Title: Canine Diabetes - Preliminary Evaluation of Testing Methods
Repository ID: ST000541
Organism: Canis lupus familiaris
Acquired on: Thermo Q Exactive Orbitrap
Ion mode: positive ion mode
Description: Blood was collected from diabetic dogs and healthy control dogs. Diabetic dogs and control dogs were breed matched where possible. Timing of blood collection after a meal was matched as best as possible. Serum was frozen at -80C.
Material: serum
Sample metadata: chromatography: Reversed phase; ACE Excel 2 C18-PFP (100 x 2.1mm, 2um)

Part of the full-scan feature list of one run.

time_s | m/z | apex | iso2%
56 | 237.180 | 1.8e5 | -
56 | 205.081 | 6.8e5 | -
56 | 171.992 | 3.2e5 | -
56 | 261.101 | 2.1e5 | -
56 | 102.091 | 2.6e5 | -
57 | 184.094 | 1.3e6 | -
57 | 163.110 | 8.5e5 | -
57 | 279.191 | 2.8e5 | -
57 | 146.081 | 7.8e5 | -
57 | 157.021 | 4.5e5 | -
57 | 115.050 | 3.9e5 | -
57 | 108.536 | 3.1e5 | -
57 | 141.091 | 2.1e5 | -
57 | 82.026 | 2.1e5 | -
57 | 185.023 | 1.8e5 | -
57 | 162.328 | 1.8e5 | -
57 | 166.026 | 1.3e6 | -
57 | 215.016 | 6.8e5 | -
57 | 143.031 | 2.5e5 | -
57 | 126.022 | 2.0e5 | -
57 | 103.028 | 2.0e5 | -
57 | 154.518 | 3.8e5 | -
57 | 145.513 | 2.1e5 | -
57 | 90.055 | 1.3e6 | -
57 | 168.032 | 4.8e5 | -
57 | 70.065 | 2.0e5 | -
58 | 127.050 | 1.4e6 | -
58 | 157.061 | 7.6e5 | -
58 | 197.089 | 5.6e5 | -
58 | 132.065 | 7.9e5 | -
58 | 196.063 | 2.7e5 | -
58 | 111.039 | 2.1e5 | -
58 | 129.102 | 2.1e5 | -
58 | 148.018 | 1.9e5 | -
58 | 72.081 | 2.3e5 | -
58 | 186.980 | 2.2e5 | -
58 | 150.031 | 2.0e5 | -
58 | 167.012 | 5.6e5 | -
58 | 201.061 | 4.1e5 | -
58 | 118.526 | 3.5e5 | -
58 | 159.076 | 3.5e5 | -
58 | 100.033 | 3.0e5 | -
58 | 205.001 | 2.4e5 | -
59 | 136.953 | 5.9e5 | -
59 | 104.034 | 2.2e5 | -
59 | 158.092 | 4.8e5 | -
59 | 190.082 | 2.3e5 | -
59 | 154.084 | 2.1e5 | -
59 | 109.520 | 4.8e5 | -
59 | 131.081 | 2.0e5 | -
60 | 103.039 | 9.8e5 | -
60 | 102.034 | 7.4e5 | -
60 | 205.118 | 2.3e5 | -
60 | 156.042 | 2.4e5 | -
60 | 128.019 | 4.1e5 | -
60 | 113.071 | 2.9e5 | -
60 | 233.124 | 2.2e5 | -
60 | 142.047 | 2.3e5 | -
60 | 212.103 | 2.2e5 | -
61 | 158.961 | 9.6e5 | -
61 | 184.985 | 5.5e5 | -
61 | 148.976 | 5.5e5 | -
61 | 166.084 | 5.5e5 | -
61 | 150.014 | 3.8e5 | -
61 | 134.081 | 2.9e5 | -
61 | 116.966 | 2.8e5 | -
61 | 263.069 | 1.9e5 | -
61 | 99.003 | 1.8e5 | -
61 | 158.003 | 4.2e5 | -
61 | 158.045 | 2.4e5 | -
61 | 112.076 | 9.2e5 | -
61 | 126.998 | 1.9e5 | -
62 | 130.086 | 1.3e6 | -
62 | 197.089 | 5.9e5 | -
62 | 186.956 | 2.6e5 | -
62 | 173.056 | 1.9e5 | -
62 | 109.032 | 1.9e5 | -
62 | 225.123 | 2.9e5 | -
62 | 135.945 | 2.8e5 | -
62 | 187.071 | 1.1e6 | -
62 | 118.097 | 2.4e5 | -
62 | 120.981 | 4.3e5 | -
63 | 189.123 | 1.3e6 | -
63 | 128.070 | 9.9e5 | -
63 | 125.071 | 8.2e5 | -
63 | 167.081 | 2.0e5 | -
63 | 107.587 | 1.9e5 | -
63 | 173.165 | 5.8e5 | -
63 | 116.510 | 2.3e5 | -
63 | 187.107 | 2.2e5 | -
63 | 262.103 | 9.0e5 | -
63 | 146.045 | 8.0e5 | 4
63 | 200.097 | 4.4e5 | -
63 | 128.034 | 2.9e5 | -
64 | 180.069 | 2.9e5 | -
64 | 138.599 | 2.0e5 | -
64 | 205.081 | 2.5e5 | -
64 | 157.974 | 1.8e5 | -
64 | 106.050 | 6.3e5 | -
64 | 130.050 | 4.4e5 | -
64 | 145.108 | 4.1e5 | -
64 | 117.518 | 3.7e5 | -
64 | 129.026 | 7.4e5 | -
64 | 139.982 | 6.2e5 | -
64 | 170.042 | 5.0e5 | -
64 | 123.026 | 4.9e5 | -
64 | 122.019 | 4.4e5 | -
64 | 161.092 | 3.9e5 | -
64 | 114.055 | 2.6e5 | -
64 | 226.118 | 7.7e5 | -
64 | 295.095 | 4.4e5 | -
64 | 129.102 | 3.8e5 | -
64 | 92.522 | 2.3e5 | -
64 | 190.107 | 2.2e5 | -
64 | 185.092 | 2.0e5 | -
65 | 91.027 | 5.6e5 | -
65 | 126.066 | 5.3e5 | -
65 | 202.107 | 3.5e5 | -
65 | 174.087 | 5.4e5 | -
65 | 220.068 | 2.2e5 | -
65 | 110.009 | 1.8e5 | -
65 | 176.128 | 7.4e5 | -
65 | 209.103 | 5.8e5 | -
65 | 249.107 | 3.3e5 | -
65 | 178.053 | 2.0e5 | -
65 | 186.086 | 1.8e5 | -
65 | 212.114 | 1.8e5 | -
65 | 230.095 | 4.0e5 | -
65 | 128.081 | 3.9e5 | -
65 | 252.077 | 2.4e5 | -
65 | 246.090 | 2.4e5 | -
66 | 131.117 | 9.4e5 | -
66 | 197.089 | 6.0e5 | -
66 | 208.069 | 5.8e5 | -
66 | 202.038 | 1.4e6 | -
66 | 218.010 | 5.2e5 | -
66 | 335.089 | 3.4e5 | -
66 | 299.134 | 3.1e5 | -
66 | 319.117 | 9.5e5 | -
66 | 235.165 | 1.4e6 | -
66 | 390.190 | 1.3e6 | -
66 | 73.078 | 5.8e5 | -
67 | 100.075 | 3.3e5 | -
67 | 172.107 | 3.1e5 | -
67 | 162.075 | 2.9e5 | -
67 | 101.060 | 7.7e5 | -
67 | 146.117 | 5.4e5 | -
67 | 406.161 | 3.5e5 | -
67 | 245.160 | 3.4e5 | -
67 | 259.164 | 3.3e5 | -
67 | 273.111 | 4.5e5 | -
67 | 146.092 | 3.1e5 | -
67 | 184.071 | 3.9e5 | -
67 | 246.144 | 2.8e5 | -
67 | 231.133 | 2.3e5 | -
67 | 162.050 | 7.1e5 | -
67 | 129.091 | 3.6e5 | -
67 | 88.087 | 2.6e5 | -
67 | 170.078 | 2.1e5 | -
68 | 100.515 | 2.0e5 | -
68 | 81.521 | 8.9e5 | -
68 | 151.048 | 2.5e5 | -
68 | 166.084 | 5.8e5 | -
68 | 239.100 | 4.6e5 | -
68 | 205.002 | 3.7e5 | -
68 | 109.521 | 7.8e5 | -
68 | 118.525 | 3.8e5 | -
68 | 185.092 | 3.2e5 | -
68 | 143.032 | 2.9e5 | -
68 | 130.033 | 2.1e5 | -
68 | 136.043 | 2.1e5 | -
68 | 182.078 | 5.2e5 | -
68 | 255.097 | 2.7e5 | -
68 | 143.107 | 2.0e5 | -
68 | 161.969 | 2.0e5 | -
68 | 194.048 | 1.7e5 | -
69 | 132.065 | 1.4e6 | -
69 | 81.521 | 7.8e5 | -
69 | 102.055 | 5.4e5 | -
69 | 148.048 | 2.1e5 | -
69 | 126.066 | 6.0e5 | -
69 | 151.084 | 4.8e5 | -
69 | 128.019 | 3.8e5 | -
69 | 150.014 | 3.4e5 | -
69 | 122.019 | 4.0e5 | -
69 | 92.522 | 1.8e5 | -
69 | 128.082 | 9.1e5 | -
69 | 139.982 | 5.9e5 | -
69 | 120.023 | 3.5e5 | -
69 | 130.008 | 2.7e5 | -
69 | 116.967 | 2.4e5 | -
69 | 131.081 | 2.2e5 | -
69 | 186.956 | 1.9e5 | -
69 | 132.003 | 1.9e5 | -
69 | 99.003 | 1.8e5 | -
70 | 135.945 | 2.2e5 | -
70 | 86.060 | 2.2e5 | -
70 | 100.029 | 2.1e5 | -
70 | 126.052 | 8.7e5 | -
70 | 198.087 | 2.0e5 | -
70 | 176.103 | 1.3e6 | -
70 | 124.526 | 3.8e5 | -
71 | 151.060 | 1.3e6 | -
71 | 168.086 | 2.5e5 | -
71 | 140.023 | 2.0e5 | -
71 | 149.028 | 1.9e5 | -
71 | 173.092 | 5.8e5 | -
71 | 128.070 | 4.8e5 | -
71 | 214.129 | 3.2e5 | -
71 | 146.081 | 1.1e6 | -
71 | 140.032 | 9.1e5 | -
71 | 100.039 | 3.4e5 | -
71 | 88.039 | 1.9e5 | -
71 | 131.027 | 3.6e5 | -
71 | 104.022 | 3.0e5 | -
71 | 188.091 | 3.0e5 | -
71 | 97.991 | 2.2e5 | -
72 | 152.002 | 8.6e5 | -
72 | 110.012 | 7.3e5 | -
72 | 146.996 | 6.4e5 | -
72 | 128.986 | 6.3e5 | -
72 | 165.007 | 5.6e5 | -
72 | 76.039 | 5.1e5 | -
72 | 255.108 | 5.0e5 | -
72 | 119.519 | 4.6e5 | -
72 | 219.133 | 4.5e5 | -
72 | 203.113 | 4.3e5 | -
72 | 219.017 | 4.2e5 | -
72 | 225.034 | 3.5e5 | -
72 | 85.510 | 3.2e5 | -
72 | 201.007 | 3.1e5 | -
72 | 232.049 | 2.9e5 | -
72 | 162.076 | 2.8e5 | -
72 | 192.060 | 2.4e5 | -
72 | 188.023 | 1.2e6 | -
72 | 205.118 | 7.7e5 | -
72 | 187.107 | 7.7e5 | -
72 | 155.028 | 6.0e5 | -
72 | 174.076 | 4.7e5 | -
72 | 190.963 | 3.9e5 | -
72 | 226.037 | 3.8e5 | -
72 | 265.023 | 3.4e5 | -
72 | 149.094 | 3.3e5 | -
72 | 237.028 | 2.9e5 | -
72 | 110.975 | 2.8e5 | -
72 | 117.025 | 2.7e5 | -
72 | 180.086 | 2.3e5 | -
72 | 92.026 | 2.1e5 | -
72 | 185.984 | 1.8e5 | -
72 | 153.014 | 7.4e5 | -
72 | 152.069 | 4.5e5 | -
72 | 209.103 | 3.5e5 | -
72 | 315.018 | 9.2e5 | -
72 | 90.055 | 7.5e5 | -
72 | 98.984 | 4.5e5 | -
72 | 198.097 | 4.2e5 | -
72 | 149.081 | 3.3e5 | -
72 | 275.008 | 2.8e5 | -
72 | 177.024 | 2.8e5 | -
72 | 186.087 | 2.2e5 | -
72 | 181.008 | 2.2e5 | -
72 | 251.034 | 2.2e5 | -
72 | 128.525 | 2.1e5 | -
72 | 194.040 | 1.9e5 | -
72 | 236.095 | 1.8e5 | -
72 | 116.528 | 1.8e5 | -
72 | 204.086 | 1.8e5 | -
73 | 170.012 | 1.4e6 | -
73 | 139.531 | 1.1e6 | -
73 | 115.530 | 7.5e5 | -
73 | 143.081 | 6.4e5 | -
73 | 216.018 | 5.4e5 | -
73 | 302.120 | 5.1e5 | -
73 | 244.111 | 4.5e5 | -
73 | 91.039 | 3.1e5 | -
73 | 159.014 | 2.5e5 | -
73 | 150.022 | 2.0e5 | -
73 | 171.024 | 1.9e5 | -
73 | 212.102 | 1.1e6 | -
73 | 176.029 | 8.4e5 | -
73 | 134.117 | 7.3e5 | -
73 | 99.512 | 3.9e5 | -
73 | 106.525 | 2.1e5 | -
73 | 111.020 | 2.0e5 | -
73 | 132.102 | 1.3e6 | -
73 | 98.512 | 1.1e6 | -
73 | 113.964 | 8.1e5 | -
73 | 112.526 | 5.4e5 | -
73 | 156.102 | 4.3e5 | -
73 | 124.034 | 3.9e5 | -
73 | 126.536 | 3.2e5 | -
73 | 159.076 | 6.0e5 | -
73 | 98.581 | 2.1e5 | -
73 | 242.997 | 3.0e5 | -
74 | 156.063 | 6.6e5 | -
74 | 142.086 | 4.8e5 | -
74 | 102.091 | 3.7e5 | -
74 | 124.039 | 1.3e6 | -
74 | 179.013 | 2.1e5 | -
74 | 170.977 | 2.0e5 | -
74 | 212.004 | 1.8e5 | -
74 | 171.076 | 1.2e6 | -
74 | 180.069 | 6.1e5 | -
74 | 157.097 | 6.1e5 | -
74 | 288.130 | 2.3e5 | -
74 | 172.956 | 1.8e5 | -
75 | 126.091 | 2.3e5 | -
75 | 211.105 | 4.0e5 | -
75 | 167.037 | 4.3e5 | -
76 | 155.081 | 9.6e5 | -
76 | 212.139 | 3.8e5 | -
76 | 120.056 | 2.6e5 | -
76 | 138.055 | 3.1e5 | -
76 | 211.069 | 1.3e6 | -
76 | 130.050 | 5.7e5 | -
76 | 172.060 | 5.2e5 | -
76 | 134.534 | 4.1e5 | -
76 | 231.170 | 2.7e5 | -
76 | 234.144 | 2.0e5 | -
76 | 123.026 | 1.8e5 | -
76 | 143.539 | 3.9e5 | -
76 | 132.031 | 3.1e5 | -
76 | 265.111 | 1.8e5 | -
76 | 259.092 | 2.5e5 | -
76 | 201.087 | 2.0e5 | -
77 | 148.042 | 7.8e5 | -
77 | 241.115 | 3.3e5 | -
77 | 138.049 | 1.9e5 | -
77 | 149.557 | 1.8e5 | -
77 | 85.028 | 5.4e5 | -
77 | 185.092 | 2.1e5 | -
77 | 82.537 | 1.8e5 | -
77 | 115.050 | 4.0e5 | -
77 | 84.044 | 2.8e5 | -
77 | 120.536 | 2.0e5 | -
77 | 194.048 | 1.8e5 | -
78 | 245.149 | 2.5e5 | -
78 | 145.035 | 1.8e5 | -
78 | 148.133 | 3.3e5 | -
78 | 180.069 | 5.8e5 | 4
78 | 104.071 | 4.1e5 | -
78 | 168.099 | 2.2e5 | -
78 | 148.060 | 4.9e5 | -
78 | 110.060 | 3.0e5 | -
78 | 186.087 | 2.3e5 | -
78 | 162.997 | 1.9e5 | -
79 | 102.034 | 1.1e6 | -
79 | 111.055 | 6.3e5 | -
79 | 100.029 | 2.2e5 | -
79 | 167.013 | 6.8e5 | -
79 | 140.045 | 2.0e5 | -
79 | 92.522 | 2.4e5 | -
79 | 205.034 | 1.8e5 | -
80 | 91.027 | 6.5e5 | -
81 | 117.055 | 7.3e5 | -
81 | 247.092 | 5.4e5 | -
81 | 120.024 | 4.0e5 | -
81 | 172.542 | 2.6e5 | -
81 | 255.097 | 1.9e5 | -
81 | 74.060 | 6.4e5 | -
81 | 113.035 | 8.1e5 | -
81 | 158.003 | 4.6e5 | -
81 | 150.014 | 4.2e5 | -
81 | 186.981 | 2.2e5 | -
82 | 170.024 | 4.3e5 | -
82 | 130.008 | 3.2e5 | -
82 | 269.074 | 4.3e5 | -
82 | 79.520 | 2.0e5 | -
82 | 111.039 | 3.0e5 | -
83 | 234.010 | 5.1e5 | -
83 | 74.023 | 2.6e5 | -
83 | 188.035 | 5.1e5 | -
83 | 158.961 | 7.7e5 | -
83 | 108.536 | 1.9e5 | -
83 | 184.985 | 5.4e5 | -
83 | 186.956 | 1.9e5 | -
83 | 229.118 | 9.2e5 | -
83 | 132.003 | 2.3e5 | -
83 | 123.048 | 2.1e5 | -
83 | 249.982 | 1.7e5 | -
84 | 200.139 | 1.9e5 | -
84 | 146.093 | 2.6e5 | -
84 | 171.534 | 9.9e5 | -
84 | 212.102 | 2.7e5 | -
84 | 209.055 | 2.5e5 | -
84 | 152.070 | 1.8e5 | -
85 | 208.094 | 8.7e5 | -
85 | 136.062 | 5.4e5 | -
85 | 88.076 | 2.5e5 | -
85 | 223.144 | 1.8e5 | -
85 | 176.055 | 1.9e5 | -
85 | 128.070 | 8.0e5 | -
86 | 174.038 | 6.4e5 | -
86 | 134.081 | 1.1e6 | -
87 | 129.052 | 7.3e5 | -
87 | 164.070 | 1.7e5 | -
89 | 150.014 | 4.1e5 | -
89 | 187.071 | 1.8e5 | -
89 | 154.097 | 3.4e5 | -
90 | 137.027 | 8.1e5 | 4
